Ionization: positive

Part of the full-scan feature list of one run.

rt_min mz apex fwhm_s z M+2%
15.32 457.334 5.4e1 5 - -
15.32 630.482 4.2e1 3 - -
15.32 156.989 3.6e1 6 - -
15.32 270.270 3.2e1 3 - -
15.33 529.439 1.6e2 7 - -
15.33 445.326 1.3e2 21 - -
15.33 518.457 1.1e2 15 - -
15.33 566.540 1.1e2 5 - -
15.33 470.453 7.7e1 13 - -
15.33 646.605 6.1e1 4 - -
15.33 428.410 4.3e1 5 - -
15.33 555.557 3.1e1 5 - -
15.34 552.524 1.1e2 5 - -
15.34 451.378 9.1e1 3 - -
15.34 223.987 6.5e1 3 - -
15.35 463.389 1.2e2 11 - -
15.35 530.450 1.2e2 21 - -
15.35 186.979 1.1e2 46 - -
15.35 435.353 9.3e1 9 - -
15.35 541.433 7.0e1 8 - -
15.35 444.336 3.9e1 3 - -
15.35 568.191 3.8e1 6 - -
15.35 256.911 3.7e1 29 - -
15.35 372.095 3.6e1 5 - -
15.36 454.392 1.5e2 8 - -
15.36 371.097 1.1e2 7 - -
15.36 401.286 9.0e1 5 - -
15.36 497.469 8.9e1 4 - -
15.36 602.543 8.5e1 12 - -
15.36 513.400 7.1e1 3 - -
15.36 589.534 6.8e1 13 - -
15.36 583.494 6.8e1 8 - -
15.36 397.336 6.6e1 9 - -
15.36 453.782 6.5e1 4 - -
15.36 746.545 6.0e1 5 - -
15.36 645.605 2.9e1 7 - -
15.36 353.269 2.8e1 4 - -
15.36 447.353 1.3e2 18 - -
15.36 560.499 1.2e2 15 - -
15.36 467.420 9.7e1 12 - -
15.36 284.908 8.7e1 3 - -
15.36 559.489 8.4e1 9 - -
15.36 453.405 8.2e1 5 - -
15.36 577.537 7.0e1 7 - -
15.36 431.326 6.9e1 16 - -
15.36 640.552 6.2e1 4 - -
15.36 412.364 4.8e1 13 - -
15.36 554.174 4.3e1 7 - -
15.36 313.234 4.3e1 3 - -
15.36 413.374 3.2e1 4 - -
15.36 555.572 3.1e1 4 - -
15.37 509.471 1.1e2 16 - -
15.37 487.377 1.0e2 16 - -
15.37 554.445 7.9e1 5 - -
15.37 457.345 6.9e1 4 - -
15.37 666.661 3.7e1 3 - -
15.37 486.491 3.5e1 7 - -
15.38 550.515 1.4e2 13 - -
15.38 537.502 1.1e2 4 - -
15.38 464.401 9.1e1 7 - -
15.38 702.532 8.7e1 22 - -
15.38 598.496 8.7e1 4 - -
15.38 659.528 6.7e1 4 - -
15.38 567.558 5.8e1 5 - -
15.38 453.772 5.3e1 7 - -
15.38 394.331 4.7e1 10 - -
15.38 500.507 4.3e1 15 - -
15.38 674.645 4.2e1 4 - -
15.38 658.616 4.2e1 5 - -
15.38 692.683 3.7e1 10 - -
15.39 614.482 1.4e2 13 - -
15.39 521.470 1.3e2 7 - -
15.39 445.332 1.1e2 7 - -
15.39 593.270 1.1e2 7 1 -
15.39 462.387 8.1e1 4 - -
15.39 746.557 6.9e1 4 1 -
15.39 483.349 4.8e1 4 - -
15.39 156.992 3.6e1 5 - -
15.39 313.903 3.4e1 5 - -
15.39 405.311 3.4e1 7 - -
15.40 556.444 1.2e2 5 - -
15.40 466.409 1.1e2 3 - -
15.40 420.334 6.1e1 5 - -
15.40 514.414 5.9e1 13 - -
15.40 413.360 5.1e1 5 - -
15.40 690.665 4.8e1 9 - -
15.40 339.263 4.0e1 5 - -
15.40 395.325 3.8e1 4 - -
15.40 485.477 3.7e1 8 - -
15.41 549.494 1.4e2 12 - -
15.41 489.392 1.3e2 4 - -
15.41 421.340 1.2e2 23 - -
15.41 530.458 1.2e2 7 - -
15.41 437.365 9.7e1 6 - -
15.41 540.431 9.0e1 27 - -
15.41 436.364 8.2e1 20 - -
15.41 100.011 7.6e1 45 - -
15.41 616.561 6.4e1 3 - -
15.41 703.530 6.4e1 10 - -
15.41 427.381 5.8e1 11 - -
